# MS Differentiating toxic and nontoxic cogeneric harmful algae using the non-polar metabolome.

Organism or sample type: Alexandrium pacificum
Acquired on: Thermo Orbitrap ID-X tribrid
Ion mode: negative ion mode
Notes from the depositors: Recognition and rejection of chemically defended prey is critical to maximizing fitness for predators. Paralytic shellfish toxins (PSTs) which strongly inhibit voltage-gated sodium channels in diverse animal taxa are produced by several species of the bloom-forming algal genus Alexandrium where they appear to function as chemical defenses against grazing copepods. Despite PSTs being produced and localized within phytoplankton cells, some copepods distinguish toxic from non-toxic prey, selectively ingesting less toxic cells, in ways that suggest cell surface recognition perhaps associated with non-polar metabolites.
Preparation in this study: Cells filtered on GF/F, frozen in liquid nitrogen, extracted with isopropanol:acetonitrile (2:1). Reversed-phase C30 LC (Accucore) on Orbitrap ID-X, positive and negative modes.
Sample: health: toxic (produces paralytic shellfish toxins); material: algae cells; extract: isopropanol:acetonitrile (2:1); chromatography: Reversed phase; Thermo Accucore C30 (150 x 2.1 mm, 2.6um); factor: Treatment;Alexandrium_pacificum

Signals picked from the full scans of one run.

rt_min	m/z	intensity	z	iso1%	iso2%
2.42	885.570	4.0e5	-	-	-
2.42	723.542	3.9e5	-	-	-
2.42	455.338	3.8e5	-	-	-
2.42	641.499	3.7e5	-	-	-
2.42	929.559	3.3e5	-	-	-
2.42	528.436	3.3e5	-	-	-
2.42	651.448	3.1e5	-	-	-
2.42	285.244	2.9e5	-	-	-
2.42	721.526	2.9e5	-	-	-
2.42	863.436	2.8e5	-	-	-
2.42	737.521	2.8e5	-	-	-
2.42	711.541	2.7e5	-	-	-
2.42	779.568	2.6e5	-	-	-
2.42	652.487	2.6e5	-	-	-
2.42	697.489	2.6e5	-	-	-
2.42	585.473	2.6e5	-	-	-
2.42	733.435	2.5e5	-	-	-
2.42	612.456	2.3e5	-	-	-
2.42	677.499	2.2e5	-	-	-
2.42	928.497	2.2e5	-	-	-
2.42	723.505	2.1e5	-	-	-
2.42	683.547	2.0e5	-	-	-
2.42	609.473	9.3e5	1	37	-
2.42	530.353	6.9e5	-	-	-
2.42	883.590	6.7e5	1	52	-
2.42	1012.929	6.2e5	-	-	-
2.42	749.461	5.9e5	-	-	-
2.42	645.437	5.3e5	-	-	-
2.42	849.501	4.6e5	-	-	-
2.42	679.515	4.6e5	1	60	-
2.42	597.473	4.6e5	1	47	-
2.42	579.426	4.4e5	-	-	-
2.42	635.489	4.4e5	-	-	-
2.42	553.376	3.9e5	-	-	-
2.42	624.492	3.8e5	-	-	-
2.42	635.506	3.5e5	-	-	-
2.42	429.267	3.4e5	-	-	-
2.42	429.174	3.3e5	-	-	-
2.42	725.557	2.7e5	-	-	-
2.42	779.474	2.6e5	-	-	-
2.42	855.559	2.5e5	-	-	-
2.42	555.390	2.4e5	-	-	-
2.42	577.410	2.3e5	-	-	-
2.42	652.524	1.8e5	-	-	-
2.43	159.975	8.6e5	-	-	-
2.43	595.458	8.1e5	1	48	-
2.43	709.435	6.0e5	-	-	-
2.43	393.259	5.6e5	-	-	-
2.43	609.400	4.7e5	-	-	-
2.43	803.474	4.6e5	1	63	-
2.43	681.495	4.4e5	1	55	-
2.43	401.291	4.4e5	-	-	-
2.43	883.554	3.9e5	-	-	-
2.43	697.526	3.7e5	-	-	-
2.43	633.377	3.7e5	-	-	-
2.43	156.981	3.5e5	-	-	-
2.43	808.522	3.2e5	-	-	-
2.43	679.479	2.9e5	-	-	-
2.43	542.452	2.8e5	-	-	-
2.43	726.466	2.7e5	-	-	-
2.43	468.415	2.6e5	-	-	-
2.43	768.444	2.3e5	-	-	-
2.44	746.470	8.7e5	1	42	-
2.44	665.406	7.6e5	1	57	-
2.44	501.315	7.0e5	1	31	-
2.44	821.485	4.4e5	-	-	-
2.44	665.355	3.2e5	-	-	-
2.44	739.537	2.8e5	-	-	-
2.44	671.453	2.2e5	-	-	-
2.44	835.533	2.1e5	-	-	-
2.44	777.458	2.1e5	-	-	-
2.45	962.932	8.6e5	-	-	-
2.45	591.365	5.7e5	-	-	-
2.45	576.354	5.6e5	-	-	-
2.45	925.476	5.3e5	1	53	-
2.45	753.446	4.1e5	-	-	-
2.45	398.328	3.3e5	-	-	-
2.45	536.361	3.2e5	-	-	-
2.45	160.974	1.7e5	-	-	-
2.46	899.517	4.0e5	-	-	-
2.46	405.267	3.4e5	-	-	-
2.46	1255.870	3.2e5	-	-	-
2.46	1053.520	2.7e5	-	-	-
2.46	825.444	2.6e5	-	-	-
2.46	882.640	2.0e5	-	-	-
2.47	441.203	6.8e5	1	32	-
2.47	903.526	4.9e5	1	45	-
2.47	1073.544	3.5e5	1	67	-
2.47	905.579	3.0e5	-	-	-
2.47	1860.093	2.5e5	-	-	-
2.47	989.486	2.1e5	1	74	-
2.47	825.548	2.1e5	-	-	-
2.47	1465.968	1.8e5	-	-	-
2.47	890.564	1.5e5	-	-	-
2.48	929.359	8.8e5	1	51	-
2.48	703.443	5.6e5	1	43	-
2.48	932.590	4.4e5	1	59	-
2.48	755.470	3.8e5	-	-	-
2.48	613.410	3.7e5	-	-	-
2.48	622.372	3.0e5	-	-	-
